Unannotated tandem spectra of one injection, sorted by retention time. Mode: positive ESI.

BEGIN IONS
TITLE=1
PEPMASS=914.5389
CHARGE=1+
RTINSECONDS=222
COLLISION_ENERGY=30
184.073 100
914.538 5
184.052 3
END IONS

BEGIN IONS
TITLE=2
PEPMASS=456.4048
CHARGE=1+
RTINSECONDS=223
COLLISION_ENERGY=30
88.112 100
96.066 66
97.101 63
313.814 53
191.002 51
196.796 49
END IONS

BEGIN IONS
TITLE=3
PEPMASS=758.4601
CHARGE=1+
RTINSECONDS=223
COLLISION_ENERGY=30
184.073 100
86.096 3
END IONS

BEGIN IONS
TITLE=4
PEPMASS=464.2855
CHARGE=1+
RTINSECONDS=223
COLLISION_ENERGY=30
202.107 100
123.116 95
312.715 74
109.101 62
63.021 51
268.844 51
274.931 50
END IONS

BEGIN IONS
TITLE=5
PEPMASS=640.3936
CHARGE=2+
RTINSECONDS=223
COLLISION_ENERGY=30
216.123 100
640.399 53
533.334 30
432.783 22
391.743 22
533.834 21
202.107 21
584.252 20
982.585 20
298.201 16
485.287 14
433.284 14
983.585 13
217.126 12
284.186 12
284.683 10
285.183 10
392.244 10
END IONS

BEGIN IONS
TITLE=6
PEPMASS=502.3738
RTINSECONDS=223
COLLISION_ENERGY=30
88.112 100
502.379 63
478.345 40
225.052 38
107.890 38
115.993 33
183.180 33
END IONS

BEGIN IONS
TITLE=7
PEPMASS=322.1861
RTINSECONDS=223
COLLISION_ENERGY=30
286.136 100
70.651 97
76.736 90
101.804 87
112.431 87
116.347 86
60.057 84
59.380 79
END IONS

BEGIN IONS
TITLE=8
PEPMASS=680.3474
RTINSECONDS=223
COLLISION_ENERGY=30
581.243 100
184.073 67
637.307 45
525.180 28
582.246 8
393.086 6
185.076 4
337.024 4
638.312 4
469.118 3
END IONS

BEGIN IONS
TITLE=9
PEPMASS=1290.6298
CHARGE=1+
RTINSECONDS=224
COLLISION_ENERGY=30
637.305 100
581.243 91
525.179 19
638.311 11
582.248 6
393.085 4
637.441 4
581.124 3
END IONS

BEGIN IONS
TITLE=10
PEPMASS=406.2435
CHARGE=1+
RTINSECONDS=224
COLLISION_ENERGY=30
184.074 100
123.117 67
222.796 61
246.241 57
82.007 57
106.938 52
END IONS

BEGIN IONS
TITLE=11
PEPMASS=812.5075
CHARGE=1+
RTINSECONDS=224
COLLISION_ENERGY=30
184.073 100
812.514 6
END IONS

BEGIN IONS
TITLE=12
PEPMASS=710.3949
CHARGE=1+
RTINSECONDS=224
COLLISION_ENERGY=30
184.074 100
107.117 8
148.531 7
94.719 7
END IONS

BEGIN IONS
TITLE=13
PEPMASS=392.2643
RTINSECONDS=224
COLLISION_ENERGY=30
149.024 100
150.027 56
88.112 55
97.065 40
57.070 35
99.044 33
113.059 31
162.021 30
71.086 28
56.908 28
76.991 27
150.093 26
190.208 26
END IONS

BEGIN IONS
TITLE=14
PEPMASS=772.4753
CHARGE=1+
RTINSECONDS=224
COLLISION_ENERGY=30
184.073 100
772.474 4
END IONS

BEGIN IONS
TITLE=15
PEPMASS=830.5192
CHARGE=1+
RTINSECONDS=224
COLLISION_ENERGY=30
184.073 100
185.077 4
END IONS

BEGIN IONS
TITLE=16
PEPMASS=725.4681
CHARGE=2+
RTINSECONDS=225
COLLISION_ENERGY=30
725.468 100
216.123 64
184.169 32
202.107 22
476.317 19
617.906 17
517.356 16
285.182 15
618.408 14
574.371 14
1151.732 13
184.073 13
375.767 12
166.159 11
298.201 11
1152.737 11
476.818 11
325.722 10
END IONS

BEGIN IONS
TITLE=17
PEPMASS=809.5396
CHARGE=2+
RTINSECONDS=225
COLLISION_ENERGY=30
809.540 100
184.170 37
658.945 22
184.073 19
617.906 15
659.443 15
1151.731 13
385.270 12
517.357 12
1434.919 10
759.494 10
202.107 9
166.159 9
285.181 8
1435.906 8
868.551 7
476.319 7
1152.736 6
END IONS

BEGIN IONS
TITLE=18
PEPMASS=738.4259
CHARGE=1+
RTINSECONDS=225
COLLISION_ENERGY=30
102.128 100
184.073 18
END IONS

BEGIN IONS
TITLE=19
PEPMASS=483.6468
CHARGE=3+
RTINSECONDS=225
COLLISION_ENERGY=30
216.123 100
483.646 99
284.684 92
412.272 87
334.728 68
391.744 57
202.108 55
585.376 47
285.185 43
576.871 40
576.372 38
284.185 37
485.285 35
184.134 26
283.176 25
184.170 24
528.331 23
412.609 22
END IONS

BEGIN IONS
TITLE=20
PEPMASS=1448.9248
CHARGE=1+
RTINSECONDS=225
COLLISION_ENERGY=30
1448.925 100
184.170 28
216.123 18
285.181 15
166.159 13
298.201 11
385.269 11
581.380 8
668.450 8
499.299 8
1348.841 8
1147.737 7
367.260 7
202.107 7
467.346 6
782.482 6
951.625 6
160.994 5
END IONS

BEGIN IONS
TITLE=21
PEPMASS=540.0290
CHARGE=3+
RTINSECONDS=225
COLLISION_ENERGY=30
540.029 100
334.728 49
585.374 31
506.668 25
327.200 23
476.316 23
284.683 21
202.107 20
375.770 19
335.230 18
184.170 16
507.000 15
476.821 14
868.556 14
439.968 12
485.288 12
426.273 11
325.722 10
END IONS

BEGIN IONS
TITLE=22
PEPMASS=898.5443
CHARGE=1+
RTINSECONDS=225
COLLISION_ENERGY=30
184.073 100
898.541 6
END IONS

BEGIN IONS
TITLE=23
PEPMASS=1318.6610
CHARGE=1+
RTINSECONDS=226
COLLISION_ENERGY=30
637.308 100
581.242 75
638.315 32
184.074 28
153.884 27
246.031 25
362.781 25
545.312 25
END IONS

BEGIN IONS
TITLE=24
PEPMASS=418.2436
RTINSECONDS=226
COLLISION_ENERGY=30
88.112 100
97.064 83
138.080 79
119.868 78
319.236 71
END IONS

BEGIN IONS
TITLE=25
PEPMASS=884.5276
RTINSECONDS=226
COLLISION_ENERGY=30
184.073 100
END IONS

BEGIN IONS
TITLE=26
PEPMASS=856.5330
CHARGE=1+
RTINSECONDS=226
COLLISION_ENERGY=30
184.073 100
856.535 5
END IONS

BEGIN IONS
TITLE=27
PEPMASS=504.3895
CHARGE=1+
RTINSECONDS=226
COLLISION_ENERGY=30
59.061 100
88.112 77
381.297 39
390.137 37
245.304 31
END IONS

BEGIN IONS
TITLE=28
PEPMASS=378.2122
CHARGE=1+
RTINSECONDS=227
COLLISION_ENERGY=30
99.044 100
184.074 92
97.065 58
82.011 40
72.983 36
56.049 35
127.019 35
135.020 34
END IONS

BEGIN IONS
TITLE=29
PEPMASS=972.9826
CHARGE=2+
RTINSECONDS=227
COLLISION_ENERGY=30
637.307 100
581.245 59
638.309 41
184.073 29
184.170 17
582.246 16
1747.286 12
341.677 11
639.322 10
END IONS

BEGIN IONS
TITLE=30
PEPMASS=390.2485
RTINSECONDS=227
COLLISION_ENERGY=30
149.023 100
139.077 38
62.991 35
320.093 35
END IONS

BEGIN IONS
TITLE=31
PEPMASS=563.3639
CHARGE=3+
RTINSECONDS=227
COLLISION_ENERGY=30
341.304 100
1371.425 43
157.650 40
END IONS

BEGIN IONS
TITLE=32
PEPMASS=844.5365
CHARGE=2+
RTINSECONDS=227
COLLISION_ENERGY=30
184.073 100
844.537 11
185.077 4
END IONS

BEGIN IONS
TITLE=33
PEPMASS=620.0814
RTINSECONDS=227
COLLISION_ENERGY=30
184.073 100
END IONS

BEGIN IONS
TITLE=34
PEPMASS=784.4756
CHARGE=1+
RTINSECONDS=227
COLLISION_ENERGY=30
184.073 100
784.486 11
END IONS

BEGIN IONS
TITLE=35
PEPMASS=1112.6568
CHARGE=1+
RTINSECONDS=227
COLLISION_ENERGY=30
184.075 100
445.509 96
END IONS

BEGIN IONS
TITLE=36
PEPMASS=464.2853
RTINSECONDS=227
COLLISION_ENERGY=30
303.231 100
123.117 33
349.326 31
97.065 28
END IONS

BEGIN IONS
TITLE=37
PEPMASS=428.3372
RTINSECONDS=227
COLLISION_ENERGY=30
123.117 100
311.294 96
214.216 90
88.112 86
216.123 67
85.028 51
184.073 50
304.145 43
295.754 40
184.147 39
132.873 37
270.930 35
END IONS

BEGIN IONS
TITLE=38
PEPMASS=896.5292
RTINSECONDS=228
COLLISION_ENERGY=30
184.073 100
896.527 5
713.465 5
185.077 4
END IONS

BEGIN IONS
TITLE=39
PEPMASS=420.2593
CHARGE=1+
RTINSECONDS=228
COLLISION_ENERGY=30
184.074 100
171.138 68
189.968 62
99.993 44
195.913 43
END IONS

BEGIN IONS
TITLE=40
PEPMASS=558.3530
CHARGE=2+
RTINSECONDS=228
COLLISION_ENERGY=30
499.279 100
558.352 33
146.981 8
500.284 5
499.185 4
353.305 3
END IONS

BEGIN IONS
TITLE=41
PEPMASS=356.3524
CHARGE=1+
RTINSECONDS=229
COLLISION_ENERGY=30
338.342 100
88.112 51
97.101 48
123.117 42
83.085 42
184.072 40
265.115 38
281.096 34
END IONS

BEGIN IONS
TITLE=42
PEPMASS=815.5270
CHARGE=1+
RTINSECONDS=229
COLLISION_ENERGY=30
184.073 100
185.077 8
815.529 4
86.096 4
184.052 4
125.000 3
END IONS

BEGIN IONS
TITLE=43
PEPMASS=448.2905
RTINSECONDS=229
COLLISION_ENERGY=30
88.112 100
95.086 29
123.080 27
173.910 20
END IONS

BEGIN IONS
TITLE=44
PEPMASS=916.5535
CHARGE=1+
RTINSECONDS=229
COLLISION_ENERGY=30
184.073 100
184.052 3
END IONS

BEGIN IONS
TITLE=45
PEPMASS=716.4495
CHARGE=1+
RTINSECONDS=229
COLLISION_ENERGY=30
184.073 100
716.444 5
89.060 4
133.086 3
END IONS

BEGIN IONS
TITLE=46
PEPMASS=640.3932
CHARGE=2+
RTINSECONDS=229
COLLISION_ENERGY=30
216.123 100
640.393 58
533.333 31
391.744 29
982.585 25
432.783 21
533.834 20
298.201 19
202.107 19
284.683 14
485.286 13
392.245 11
983.584 11
699.405 11
499.300 11
285.182 11
325.722 10
284.186 9
END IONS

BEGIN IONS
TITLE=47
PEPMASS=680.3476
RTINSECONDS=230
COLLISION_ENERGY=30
184.073 100
185.077 9
86.097 5
581.246 4
206.105 3
END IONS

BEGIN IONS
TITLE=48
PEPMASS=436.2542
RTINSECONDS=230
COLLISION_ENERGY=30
99.044 100
284.587 91
74.096 88
56.707 85
373.286 83
146.771 79
END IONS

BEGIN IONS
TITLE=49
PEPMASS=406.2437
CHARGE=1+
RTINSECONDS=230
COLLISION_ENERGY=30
165.032 100
83.890 67
161.686 61
90.649 60
102.721 59
189.414 58
END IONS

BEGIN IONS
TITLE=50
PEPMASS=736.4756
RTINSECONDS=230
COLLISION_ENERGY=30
184.073 100
185.079 3
END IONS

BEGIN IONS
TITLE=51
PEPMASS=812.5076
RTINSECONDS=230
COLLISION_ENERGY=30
184.073 100
812.515 4
86.096 3
END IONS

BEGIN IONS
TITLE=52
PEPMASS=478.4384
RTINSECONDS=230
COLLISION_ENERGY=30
478.438 100
88.112 12
99.044 7
97.064 6
302.044 5
55.978 5
59.060 4
67.054 4
END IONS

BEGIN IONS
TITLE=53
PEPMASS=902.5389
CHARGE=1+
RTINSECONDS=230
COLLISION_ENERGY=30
184.073 100
185.077 4
END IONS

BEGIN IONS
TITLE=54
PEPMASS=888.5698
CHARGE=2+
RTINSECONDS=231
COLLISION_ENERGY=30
184.073 100
888.570 43
216.124 11
1592.942 5
166.159 4
185.077 4
184.052 3
539.372 3
202.108 3
184.170 3
298.204 3
1479.958 3
782.003 3
END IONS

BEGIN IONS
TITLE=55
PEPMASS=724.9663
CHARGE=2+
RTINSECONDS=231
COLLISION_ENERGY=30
724.966 100
216.123 40
184.169 25
184.073 24
617.906 20
517.356 19
476.317 17
202.107 15
618.408 12
574.372 12
285.181 12
1151.730 12
375.767 11
298.201 11
426.273 10
533.332 10
166.159 9
868.553 9
END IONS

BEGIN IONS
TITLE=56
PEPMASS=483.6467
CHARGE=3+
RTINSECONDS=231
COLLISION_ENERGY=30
483.648 100
283.177 81
284.684 76
216.124 67
391.742 57
585.380 54
334.729 53
284.184 51
412.274 51
901.887 42
699.409 41
184.135 41
285.184 41
202.109 38
184.169 38
161.869 37
END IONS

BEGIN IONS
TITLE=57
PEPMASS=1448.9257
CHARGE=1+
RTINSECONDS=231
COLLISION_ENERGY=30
1448.924 100
184.169 36
298.199 17
285.181 16
166.159 15
216.124 12
467.349 10
668.448 10
951.638 10
1065.659 9
367.258 9
202.108 8
864.562 8
581.383 8
499.299 8
1348.835 7
385.269 6
160.994 6
END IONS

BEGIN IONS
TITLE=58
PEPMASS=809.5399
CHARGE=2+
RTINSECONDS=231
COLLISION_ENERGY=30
809.541 100
184.073 58
184.169 34
658.947 20
659.452 13
617.909 12
517.359 12
1434.923 11
760.001 10
759.503 9
1151.731 9
385.269 8
202.107 8
476.318 8
166.159 7
1152.733 7
285.181 7
476.821 6
END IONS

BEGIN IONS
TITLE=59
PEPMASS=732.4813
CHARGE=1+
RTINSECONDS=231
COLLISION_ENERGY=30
184.073 100
185.077 5
732.488 4
86.096 4
END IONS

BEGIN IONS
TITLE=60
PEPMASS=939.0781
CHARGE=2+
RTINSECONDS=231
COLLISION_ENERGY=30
939.077 100
216.123 59
184.073 23
184.170 20
298.202 14
202.108 14
385.268 13
285.183 12
731.470 10
166.160 10
367.258 10
788.478 9
284.185 8
832.024 8
1692.991 8
360.164 8
1579.002 8
690.431 7
END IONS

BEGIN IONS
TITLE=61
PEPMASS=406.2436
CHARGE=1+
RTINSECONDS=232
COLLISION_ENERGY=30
165.031 100
127.015 73
183.042 19
68.908 6
END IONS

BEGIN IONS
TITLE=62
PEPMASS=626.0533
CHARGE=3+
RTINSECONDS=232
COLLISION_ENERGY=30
626.055 100
202.107 49
216.123 46
334.728 28
498.293 24
284.683 19
463.770 18
485.290 18
375.766 17
335.231 15
555.018 15
256.157 14
325.724 14
360.167 14
1375.433 13
326.218 12
356.708 12
284.186 12
END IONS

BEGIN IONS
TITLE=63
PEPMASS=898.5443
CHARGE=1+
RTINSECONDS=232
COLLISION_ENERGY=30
184.073 100
898.534 5
715.463 5
END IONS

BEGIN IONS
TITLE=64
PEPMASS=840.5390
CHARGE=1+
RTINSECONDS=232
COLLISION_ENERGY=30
184.073 100
840.544 5
185.077 4
END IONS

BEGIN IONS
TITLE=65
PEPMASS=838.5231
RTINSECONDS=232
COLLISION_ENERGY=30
184.073 100
838.523 4
655.445 3
END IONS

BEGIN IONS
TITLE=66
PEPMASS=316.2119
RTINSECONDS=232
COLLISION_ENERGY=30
316.214 100
102.091 55
111.045 49
216.124 46
118.035 39
111.027 37
END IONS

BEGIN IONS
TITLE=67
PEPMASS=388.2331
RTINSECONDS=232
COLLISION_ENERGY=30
88.112 100
73.071 34
65.676 29
69.502 25
END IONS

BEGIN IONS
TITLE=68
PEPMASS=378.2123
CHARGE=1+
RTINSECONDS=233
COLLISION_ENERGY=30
99.044 100
97.065 67
184.073 62
57.033 61
123.080 51
71.049 50
123.119 41
69.053 40
59.060 39
319.152 39
END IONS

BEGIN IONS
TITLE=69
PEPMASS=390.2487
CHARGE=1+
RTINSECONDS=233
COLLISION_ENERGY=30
88.112 100
184.073 81
149.023 72
123.080 55
109.101 50
220.256 50
311.680 49
153.141 44
160.086 44
END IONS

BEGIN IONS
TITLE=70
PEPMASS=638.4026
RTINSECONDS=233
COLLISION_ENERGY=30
184.073 100
582.245 24
526.180 9
632.321 9
327.669 7
497.380 7
173.913 7
392.805 7
95.086 7
555.545 7
END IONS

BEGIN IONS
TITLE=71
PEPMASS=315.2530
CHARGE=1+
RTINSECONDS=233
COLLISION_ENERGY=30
55.101 100
END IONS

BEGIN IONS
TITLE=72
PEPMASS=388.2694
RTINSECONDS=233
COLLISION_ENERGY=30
88.112 100
190.292 21
82.975 20
181.712 19
87.703 17
135.318 16
END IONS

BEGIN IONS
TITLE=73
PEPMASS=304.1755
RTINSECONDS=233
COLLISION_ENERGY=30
89.223 100
145.524 100
278.746 98
200.407 96
68.835 90
69.711 88
END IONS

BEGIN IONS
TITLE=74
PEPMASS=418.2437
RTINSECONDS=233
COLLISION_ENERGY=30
88.112 100
74.085 45
123.081 44
408.959 41
97.064 40
262.166 39
171.829 39
333.201 38
250.960 37
END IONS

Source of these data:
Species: Caenorhabditis elegans
Mass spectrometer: Thermo Orbitrap ID-X Tribrid
Genotype: osm-8(dr170) mutant
Medium: NGM plates with OP50, 51 mM NaCl
Material: whole worms (day 1 adults)
Method: positive mode lipidomics, C18
Time: day 1 adult
Run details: sample source: C.Elegans tissue
Dataset: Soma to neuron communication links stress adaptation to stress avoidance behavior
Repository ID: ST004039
